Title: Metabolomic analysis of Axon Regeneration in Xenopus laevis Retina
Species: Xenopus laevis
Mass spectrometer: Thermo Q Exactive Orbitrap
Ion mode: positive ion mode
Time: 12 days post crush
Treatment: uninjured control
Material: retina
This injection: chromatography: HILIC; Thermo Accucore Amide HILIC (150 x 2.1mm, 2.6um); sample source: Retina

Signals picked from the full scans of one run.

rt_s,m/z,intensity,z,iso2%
893,108.081,2.3e5,-,-
893,122.097,2.3e5,-,-
893,557.179,2.3e5,1,-
893,116.143,2.3e5,-,-
893,228.268,2.3e5,-,-
893,94.066,2.3e5,-,-
893,321.130,2.3e5,-,-
893,118.086,2.2e5,-,-
893,233.078,2.2e5,-,-
893,403.193,2.1e5,-,-
893,158.154,2.1e5,-,-
893,71.074,2.1e5,-,-
893,106.065,2.1e5,-,-
893,476.306,2.1e5,-,-
893,368.352,2.0e5,-,-
893,272.294,2.0e5,-,-
893,90.092,2.0e5,-,-
893,340.320,2.0e5,-,-
893,141.102,1.9e5,-,-
893,271.151,1.9e5,-,-
893,81.988,1.9e5,-,-
893,602.236,1.9e5,1,-
893,242.284,1.9e5,-,-
893,101.108,1.9e5,-,-
893,389.250,1.9e5,-,-
893,773.443,1.8e5,-,-
893,713.443,1.8e5,1,-
893,441.176,1.8e5,-,-
893,481.261,1.8e5,-,-
893,200.201,1.8e5,-,-
893,186.185,1.8e5,-,-
893,796.541,1.8e5,-,-
893,371.240,1.7e5,-,-
893,87.094,1.7e5,-,-
893,106.087,1.7e5,-,-
893,222.170,1.7e5,-,-
893,425.287,1.7e5,-,-
893,126.128,1.7e5,-,-
893,341.266,1.7e5,-,-
893,328.232,1.7e5,-,-
893,378.197,1.7e5,-,-
893,144.138,1.7e5,-,-
893,157.170,1.7e5,-,-
893,172.133,1.7e5,-,-
893,405.260,1.7e5,-,-
893,117.102,1.6e5,-,-
893,310.273,1.6e5,-,-
893,408.244,1.6e5,-,-
893,289.141,1.6e5,-,-
893,354.284,1.6e5,-,-
893,322.135,1.6e5,-,-
893,183.162,1.5e5,-,-
893,339.120,1.5e5,-,-
893,228.232,1.5e5,-,-
893,344.294,1.4e5,-,-
893,242.925,1.4e5,-,-
893,326.253,1.4e5,-,-
893,510.290,1.4e5,-,-
